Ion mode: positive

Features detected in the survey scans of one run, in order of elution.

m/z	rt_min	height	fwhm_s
574.512	14.79	2.4e1	8
442.429	14.79	1.9e1	2
591.564	14.79	1.2e1	5
568.561	14.80	3.2e1	12
114.014	14.80	1.0e1	3
594.584	14.81	3.3e1	3
651.645	14.81	1.2e1	7
447.242	14.82	5.3e1	5
588.524	14.82	3.4e1	4
492.452	14.82	3.2e1	3
466.421	14.82	2.9e1	3
241.882	14.82	2.7e1	9
616.567	14.82	2.4e1	5
526.523	14.82	3.2e1	7
607.592	14.82	2.0e1	5
593.579	14.82	1.9e1	5
563.519	14.82	1.8e1	5
649.629	14.82	1.6e1	6
652.623	14.82	1.2e1	5
540.536	14.83	3.9e1	3
560.499	14.83	3.5e1	5
470.471	14.83	2.4e1	4
558.479	14.83	1.8e1	6
452.428	14.83	1.7e1	5
621.589	14.83	1.7e1	4
110.013	14.83	1.2e1	3
476.401	14.83	1.0e1	7
482.454	14.84	3.8e1	4
311.253	14.84	1.9e1	4
567.547	14.84	1.7e1	5
101.506	14.84	1.3e1	9
611.617	14.84	1.1e1	5
146.980	14.84	1.1e1	4
718.684	14.84	1.0e1	3
518.448	14.85	3.1e1	3
560.514	14.85	2.6e1	4
537.502	14.85	2.1e1	5
495.457	14.85	1.7e1	5
575.508	14.85	1.4e1	3
507.260	14.86	5.0e1	3
113.960	14.86	1.1e1	5
184.978	14.87	6.7e1	3
538.519	14.87	4.0e1	3
648.631	14.87	2.8e1	3
143.061	14.87	1.4e1	4
639.125	14.87	1.3e1	5
534.481	14.87	3.3e1	3
183.956	14.87	1.2e1	6
661.646	14.87	1.1e1	4
622.624	14.88	3.0e1	6
602.535	14.88	2.5e1	3
561.504	14.88	1.5e1	7
438.386	14.88	1.1e1	5
505.240	14.89	6.1e1	10
140.992	14.89	5.4e1	29
554.542	14.89	3.1e1	7
478.429	14.89	1.8e1	5
525.510	14.89	1.6e1	3
684.608	14.89	1.6e1	4
649.613	14.89	1.4e1	8
677.674	14.89	1.1e1	3
520.475	14.90	4.1e1	9
564.536	14.90	3.5e1	10
590.541	14.90	3.5e1	5
558.490	14.90	2.2e1	6
614.549	14.90	2.1e1	2
516.444	14.90	1.7e1	4
633.583	14.90	1.4e1	4
679.681	14.90	1.3e1	3
632.593	14.91	3.5e1	9
245.876	14.91	3.3e1	18
596.582	14.91	3.3e1	6
223.987	14.91	3.2e1	4
544.481	14.91	2.5e1	6
607.596	14.91	2.3e1	4
644.586	14.91	1.9e1	5
692.701	14.91	1.7e1	2
603.562	14.91	1.5e1	5
467.434	14.91	1.3e1	6
530.464	14.92	2.6e1	3
165.983	14.92	2.2e1	7
579.561	14.92	1.7e1	4
589.528	14.92	1.4e1	5
110.013	14.92	1.4e1	3
594.575	14.93	3.8e1	5
622.612	14.93	2.9e1	9
142.990	14.93	2.7e1	6
661.618	14.93	1.6e1	3
634.614	14.93	4.3e1	5
509.475	14.93	2.4e1	4
440.418	14.93	1.5e1	5
286.898	14.94	1.5e1	7
642.605	14.94	1.3e1	5
582.582	14.95	3.4e1	8
284.907	14.95	2.7e1	4
470.455	14.95	2.3e1	8
519.449	14.95	1.6e1	4
649.613	14.95	1.4e1	8
716.678	14.95	1.0e1	4
608.608	14.96	4.2e1	4
454.431	14.96	2.8e1	6
607.578	14.96	2.4e1	3
672.619	14.96	2.1e1	4
619.582	14.96	2.0e1	5
645.601	14.96	1.6e1	6
569.583	14.96	1.3e1	3
663.626	14.96	1.3e1	7
548.505	14.97	5.1e1	17
604.568	14.97	3.6e1	5
662.648	14.97	3.0e1	6
256.912	14.97	1.9e1	4
521.471	14.97	1.8e1	4
547.486	14.97	1.7e1	5
578.558	14.98	4.2e1	5
606.570	14.98	3.7e1	6
504.448	14.98	2.4e1	15
610.612	14.98	3.1e1	7
481.434	14.98	1.9e1	4
241.880	14.98	1.7e1	4
502.432	14.98	1.6e1	5
616.565	14.99	3.1e1	9
565.530	14.99	2.6e1	4
591.565	14.99	2.2e1	4
583.573	14.99	1.9e1	4
113.962	14.99	1.7e1	9
464.402	14.99	1.4e1	4
522.489	15.00	4.9e1	9
313.255	15.00	3.3e1	6
101.962	15.00	1.5e1	6
505.238	15.01	6.9e1	8
568.557	15.01	4.0e1	4
636.626	15.01	3.7e1	9
518.457	15.01	3.2e1	9
662.628	15.01	2.9e1	8
624.620	15.01	2.8e1	10
533.480	15.01	2.3e1	4
571.469	15.01	1.4e1	5
601.530	15.01	1.3e1	9
145.954	15.02	4.2e1	11
604.555	15.02	3.7e1	13
644.599	15.02	2.7e1	5
466.424	15.02	2.7e1	6
241.882	15.02	2.2e1	5
100.951	15.02	1.8e1	5
103.953	15.02	1.5e1	8
608.598	15.03	4.8e1	3
532.468	15.03	4.8e1	19
646.615	15.03	3.2e1	3
581.559	15.03	2.2e1	6
676.656	15.03	2.0e1	14
488.394	15.03	1.1e1	6
546.488	15.04	4.6e1	7
560.499	15.04	4.4e1	5
650.637	15.04	4.3e1	4
563.516	15.04	2.1e1	3
656.603	15.04	1.8e1	4
137.962	15.04	1.6e1	8
564.544	15.04	5.3e1	6
550.519	15.04	5.2e1	10
518.462	15.04	3.5e1	9
593.569	15.04	2.6e1	6
623.618	15.04	2.5e1	6
614.545	15.04	2.5e1	6
642.574	15.04	2.5e1	3
553.530	15.04	2.4e1	5
633.596	15.04	2.2e1	10
597.587	15.04	2.1e1	7
744.727	15.04	1.1e1	5
243.878	15.05	6.8e1	8
138.977	15.05	3.8e1	4
157.080	15.05	3.8e1	20
588.535	15.05	3.7e1	14
544.475	15.05	2.2e1	4
478.430	15.05	2.1e1	6
490.422	15.05	1.8e1	6
223.984	15.06	4.6e1	6
648.633	15.06	3.3e1	6
586.528	15.06	2.8e1	6
665.644	15.06	2.7e1	5
465.259	15.06	2.5e1	3
527.227	15.06	2.0e1	5
702.674	15.06	1.8e1	5
143.063	15.06	1.7e1	5
520.478	15.07	5.1e1	8
144.978	15.07	4.7e1	11
482.458	15.07	4.5e1	10
632.596	15.07	3.7e1	7
636.632	15.07	3.6e1	4
670.600	15.07	3.3e1	5
568.568	15.07	3.1e1	3
591.552	15.07	2.5e1	7
561.503	15.07	2.2e1	4
508.249	15.07	1.9e1	5
527.528	15.07	1.7e1	3
486.479	15.07	1.5e1	6
519.467	15.07	1.3e1	5
634.603	15.08	5.3e1	6
186.974	15.08	5.0e1	9
142.987	15.08	4.2e1	10
574.511	15.08	3.8e1	8
